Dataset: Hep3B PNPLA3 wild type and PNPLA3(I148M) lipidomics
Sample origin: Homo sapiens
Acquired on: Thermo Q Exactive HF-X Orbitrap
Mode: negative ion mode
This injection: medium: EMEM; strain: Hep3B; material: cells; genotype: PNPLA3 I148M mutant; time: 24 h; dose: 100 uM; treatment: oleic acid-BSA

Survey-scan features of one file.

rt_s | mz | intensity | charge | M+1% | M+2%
1025 | 778.610 | 6.8e4 | 1 | 73 | -
1025 | 844.645 | 4.4e4 | - | - | -
1026 | 646.614 | 2.3e5 | 1 | 41 | 22
1026 | 806.598 | 2.0e5 | 1 | 75 | 28
1026 | 698.631 | 1.2e5 | - | - | -
1026 | 825.687 | 8.2e4 | - | - | -
1026 | 774.602 | 4.9e4 | 1 | 77 | -
1026 | 249.031 | 4.0e4 | - | - | -
1027 | 953.694 | 2.5e5 | 1 | 61 | 16
1027 | 1021.682 | 7.6e4 | 1 | 75 | -
1028 | 868.605 | 3.1e5 | 1 | 66 | 22
1028 | 936.593 | 1.2e5 | 1 | 49 | -
1028 | 1004.582 | 6.3e4 | 1 | 43 | -
1028 | 1072.567 | 4.2e4 | - | - | -
1028 | 1089.670 | 4.0e4 | - | - | -
1029 | 1224.820 | 2.2e5 | 1 | 69 | 36
1030 | 843.593 | 1.3e5 | - | - | -
1030 | 1059.764 | 4.6e4 | 1 | 78 | -
1030 | 214.398 | 4.4e4 | - | - | -
1031 | 763.603 | 9.0e4 | - | - | -
1031 | 770.608 | 5.0e4 | - | - | -
1031 | 848.694 | 4.6e4 | - | - | -
1031 | 921.680 | 3.8e4 | - | - | -
1032 | 1009.748 | 2.3e5 | 1 | 73 | 28
1033 | 690.641 | 5.4e4 | - | - | -
1033 | 723.627 | 5.2e4 | - | - | -
1034 | 872.639 | 2.5e5 | - | - | -
1034 | 736.612 | 2.4e5 | 1 | 40 | -
1034 | 696.608 | 8.9e4 | 1 | 39 | 28
1035 | 668.620 | 2.9e5 | 1 | 40 | -
1035 | 647.466 | 3.6e4 | - | - | -
1036 | 888.670 | 2.0e5 | 1 | 50 | 40
1036 | 1035.764 | 1.2e5 | 1 | 63 | -
1037 | 820.645 | 8.3e4 | 1 | 67 | -
1037 | 1199.628 | 5.7e4 | - | - | -
1037 | 918.620 | 5.4e4 | 1 | 74 | -
1038 | 694.635 | 2.0e5 | 1 | 48 | -
1038 | 800.674 | 2.0e5 | - | - | -
1038 | 1063.654 | 1.8e5 | 1 | 65 | 22
1038 | 873.642 | 1.5e5 | - | - | -
